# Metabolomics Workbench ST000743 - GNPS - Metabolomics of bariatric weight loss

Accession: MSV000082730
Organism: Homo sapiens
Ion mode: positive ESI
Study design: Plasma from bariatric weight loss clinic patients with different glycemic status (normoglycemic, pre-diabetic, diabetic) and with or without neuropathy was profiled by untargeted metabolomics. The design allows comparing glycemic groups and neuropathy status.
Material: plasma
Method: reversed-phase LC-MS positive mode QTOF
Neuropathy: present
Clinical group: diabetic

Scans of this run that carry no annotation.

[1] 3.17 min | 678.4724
184.0711;120
559.1793;17
580.5195;18
617.1868;51
618.1353;14
618.1843;276
618.4721;8
661.4232;15
676.2988;6
678.4705;1000

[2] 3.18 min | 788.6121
184.0722;81
309.2096;227
310.2116;179
383.2502;70
384.2600;50
401.2547;50
402.2579;48
443.2666;830
444.2713;1000
636.4933;167
654.5014;94
668.5206;165
728.5464;810
771.5794;78

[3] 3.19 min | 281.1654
121.0273;36
122.0351;30
149.0235;562
150.0256;867
151.0285;1000
205.0836;27
206.0874;83
207.0910;217
281.1650;268

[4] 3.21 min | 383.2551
301.1410;44
323.2264;980
324.2305;28
341.2375;41
383.2535;1000

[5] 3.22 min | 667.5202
309.2105;155
323.2263;125
327.2226;8
341.2296;6
383.2475;43
607.5005;113
649.5150;8
667.5184;1000

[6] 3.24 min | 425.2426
80.9460;23
323.2275;320
324.2285;1000
342.2377;48
343.2018;38
365.2516;20
365.2628;55
367.2860;85
383.2461;60
383.2782;23
384.2504;114
384.2897;33
393.3239;29
425.2383;160

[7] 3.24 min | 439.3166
169.0260;34
336.1869;36
338.2008;255
379.2273;62
398.2306;19
398.2534;34
398.3039;24
404.3326;34
421.3159;25
421.3702;15
422.2790;55
422.3335;23
422.3674;15
439.3170;1000

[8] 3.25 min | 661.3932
261.0388;84
301.1360;42
317.1880;76
377.1257;214
395.1244;21
541.1446;34
601.1208;28
601.3774;1000
602.3865;20
620.3533;53
644.4872;37

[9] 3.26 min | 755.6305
59.0639;99
219.1805;77
329.2379;336
411.2275;53
411.2541;544
413.2711;26
471.2550;56
669.4647;33
695.4711;171
695.4943;1000
695.5332;297
695.5567;34
711.5063;242
755.6346;531

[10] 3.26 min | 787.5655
184.0691;357
309.2118;312
443.2688;819
443.3381;274
503.1825;106
503.2115;252
653.5162;60
667.5144;408
705.4672;157
727.4538;1000
727.5194;255
727.5492;405
727.5812;96

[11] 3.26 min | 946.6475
367.3056;39
601.3770;49
602.3598;1000
662.1517;69
662.3896;34
886.6841;40

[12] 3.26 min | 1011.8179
309.2013;70
667.5207;1000
726.4531;134
727.4501;201
727.4786;27
727.5347;80
727.5654;27
727.5812;80
951.6301;398
951.7000;693
951.7337;378
